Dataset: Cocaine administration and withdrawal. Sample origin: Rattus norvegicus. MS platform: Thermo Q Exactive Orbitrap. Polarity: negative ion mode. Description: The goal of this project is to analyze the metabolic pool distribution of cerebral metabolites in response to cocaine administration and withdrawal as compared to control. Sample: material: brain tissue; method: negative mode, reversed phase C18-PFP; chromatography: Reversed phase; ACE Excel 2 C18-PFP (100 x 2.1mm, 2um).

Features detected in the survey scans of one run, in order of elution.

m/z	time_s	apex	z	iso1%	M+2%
544.2	130	2.3e5	1	25	7
272.1	131	1.3e5	1	19	5
633.3	131	9.4e4	1	39	21
427.2	131	8.3e4	1	29	-
429.2	131	7.1e4	1	30	11
406.4	131	6.7e4	-	-	-
241.2	131	5.6e4	1	8	7
222.1	131	5.2e4	1	14	-
258.1	131	4.7e4	1	16	-
356.1	133	2.9e5	1	17	-
712.8	133	5.6e4	1	40	13
414.2	135	5.0e4	1	35	-
249.1	136	3.0e5	1	12	2
499.0	136	8.1e4	1	32	6
176.0	136	9.3e4	1	12	2
194.1	138	7.0e5	1	11	1
389.0	138	6.7e4	1	18	-
122.0	141	5.4e4	1	8	-
389.1	143	1.4e5	1	17	9
354.1	144	5.2e4	1	18	-
269.1	144	5.0e4	1	17	9
322.1	145	4.6e4	1	25	-
231.1	146	7.7e4	1	14	3
446.1	148	4.2e4	1	27	13
380.1	150	1.5e5	1	20	4
225.2	154	5.1e4	-	-	-
389.2	154	4.6e4	1	17	-
309.1	154	1.2e5	1	18	8
486.1	155	4.4e4	1	26	10
414.2	156	1.3e5	1	24	6
389.1	158	9.8e5	1	16	8
194.1	158	1.1e5	1	7	-
801.1	158	6.0e4	1	40	-
422.1	163	6.6e4	1	24	-
424.1	163	4.7e4	1	35	-
222.7	163	4.1e4	1	6	-
446.2	163	2.0e5	1	21	9
814.9	163	5.3e4	1	40	17
414.1	164	1.3e6	1	22	4
828.9	164	2.7e5	1	47	12
828.1	164	4.1e4	-	-	-
187.0	164	1.2e5	1	8	5
335.2	165	6.2e4	1	19	-
378.1	165	4.5e4	1	29	-
400.2	166	1.2e5	1	25	7
265.1	168	7.0e4	1	15	-
337.2	172	1.1e5	1	19	8
465.2	172	5.2e4	1	27	-
419.1	173	1.4e5	1	19	-
421.1	173	7.1e4	-	-	-
336.1	173	5.3e4	-	-	-
330.1	173	5.1e4	1	16	-
823.0	173	4.8e4	1	48	-
198.0	173	4.1e6	1	11	-
200.0	173	1.3e6	1	9	1
396.8	173	1.0e6	1	25	-
398.9	173	6.2e5	1	23	20
471.2	173	3.1e5	1	31	11
821.0	173	8.0e4	1	54	-
818.9	173	6.9e4	1	58	-
620.2	174	5.1e4	1	48	-
319.1	174	4.2e4	1	17	-
427.3	174	5.4e4	1	30	9
736.0	175	9.1e4	1	28	-
537.1	175	8.1e4	1	35	21
898.1	175	7.2e4	1	50	-
245.1	175	2.1e5	1	18	2
605.9	175	1.0e5	1	33	-
360.1	176	5.9e5	1	18	-
720.9	176	3.5e5	1	39	-
723.0	176	2.1e5	1	36	25
362.1	176	2.0e5	1	17	3
743.2	176	5.9e4	1	47	-
745.2	177	4.2e4	1	41	-
736.0	179	9.4e4	1	40	-
255.1	180	7.4e5	1	16	2
750.9	180	2.7e5	1	36	22
375.2	180	4.3e4	1	35	-
528.3	180	1.3e5	1	26	5
726.1	180	6.1e4	1	47	-
903.9	180	4.4e4	1	28	12
350.1	181	1.4e5	1	21	9
471.2	181	8.3e4	1	24	8
465.2	181	4.6e4	1	26	10
265.1	184	1.3e6	1	15	6
530.9	184	4.2e5	1	24	11
471.2	184	4.3e4	1	41	-
558.7	185	5.0e4	1	38	-
293.1	185	1.9e5	1	16	6
226.0	187	1.1e5	1	16	-
242.0	187	8.5e5	1	15	-
244.0	187	8.2e5	1	10	1
486.8	187	3.0e5	1	24	-
484.8	187	1.7e5	1	44	-
488.7	187	1.5e5	1	19	6
509.0	187	8.5e4	1	27	-
629.9	187	5.6e4	1	38	-
619.4	187	4.4e4	1	41	17
507.0	187	4.4e4	1	47	-
528.3	188	2.6e5	1	33	6
409.3	196	5.6e4	1	23	10
337.1	196	1.6e5	1	18	3
431.2	203	5.1e4	1	23	11
895.1	208	1.8e5	1	24	-
329.2	209	5.7e4	1	22	-
451.4	216	1.5e5	1	26	5
513.1	216	1.3e5	1	35	8
915.8	221	4.9e4	1	36	-
257.2	225	5.4e4	1	15	-
997.8	225	5.8e4	1	34	-
973.8	228	1.1e5	1	38	4
969.3	228	1.6e5	1	38	-
457.2	230	1.1e5	1	23	10
987.8	231	1.6e5	1	36	5
998.8	231	5.1e4	1	34	-
413.2	236	5.2e4	1	31	10
980.8	238	1.0e5	1	41	6
991.8	238	4.3e4	1	36	11
158.2	244	2.6e6	1	9	1
156.3	244	7.9e4	-	-	-
157.2	245	3.4e5	-	-	-
355.1	245	6.8e4	1	28	6
975.4	246	1.1e5	1	50	14
487.3	247	9.3e5	1	25	6
243.3	247	2.6e5	1	6	-
509.3	247	1.4e5	1	24	6
997.5	247	7.8e4	1	48	19
283.2	248	1.8e5	1	20	3
444.3	250	8.9e4	1	25	-
393.3	251	5.0e5	1	22	7
196.2	251	8.4e4	1	17	-
415.2	251	5.6e4	1	26	-
446.3	253	4.2e4	1	38	11
395.3	256	1.3e5	1	21	8
285.2	264	4.8e5	1	18	2
142.2	264	5.0e4	-	-	-
307.2	264	4.3e4	1	19	-
395.3	265	5.5e4	1	23	-
309.2	267	7.1e4	1	17	-
471.3	267	6.4e4	1	27	-
444.3	267	6.3e4	1	26	-
471.3	271	1.1e5	1	27	7
333.3	272	1.8e5	1	22	-
341.2	273	4.2e4	1	17	-
157.1	276	5.8e4	1	17	-
335.2	277	8.1e4	1	24	10
239.2	278	8.2e4	1	15	-
293.1	279	5.6e5	1	17	3
377.0	279	5.1e4	1	25	-
311.3	280	8.1e5	1	19	3
155.2	280	8.5e4	-	-	-
333.2	280	7.7e4	1	27	-
243.2	281	1.9e5	1	12	3
305.1	281	6.1e4	1	19	-
357.2	283	4.6e4	1	15	-
422.3	284	6.0e4	1	26	-
377.3	284	1.3e5	1	20	8
382.0	288	7.1e4	1	19	20
379.9	289	1.1e5	1	36	-
422.2	289	1.1e5	1	27	9
406.3	290	5.0e4	1	26	-
213.2	292	5.6e4	1	12	-
999.8	292	4.7e4	-	-	-
313.3	292	3.8e5	1	21	3
541.4	292	2.6e5	1	32	11
277.2	292	6.3e4	1	25	-
156.1	292	4.4e4	-	-	-
287.3	293	4.7e4	1	9	-
394.3	293	9.1e4	1	28	-
397.2	293	6.8e4	1	27	-
361.3	293	5.8e4	1	27	-
190.2	294	6.9e6	1	11	1
189.3	294	1.1e6	-	-	-
241.2	294	7.2e5	1	17	3
188.4	294	1.6e5	-	-	-
215.2	294	6.3e4	1	22	-
171.2	296	5.5e4	1	15	-
297.2	296	5.5e4	1	23	-
376.3	296	4.4e4	1	40	16
422.3	297	1.0e5	1	25	8
514.4	299	8.9e4	1	30	10
759.0	300	3.8e5	-	-	-
444.8	300	8.1e4	1	21	-
401.3	300	4.3e4	1	23	-
379.3	300	4.3e6	1	21	8
241.2	300	4.3e5	1	19	-
781.4	300	2.4e5	1	51	24
243.2	300	1.7e5	-	-	-
761.0	300	7.2e4	1	26	8
407.3	301	8.4e5	1	27	4
809.5	301	7.1e4	1	51	-
815.5	301	4.4e4	1	49	21
491.0	301	6.8e4	1	43	10
837.6	301	5.1e4	1	67	18
223.2	302	8.0e4	1	14	-
267.1	302	5.5e4	-	-	-
279.2	302	6.0e4	1	20	-
316.1	302	5.3e4	-	-	-
227.2	302	5.0e4	1	19	-
243.2	303	1.7e6	1	13	2
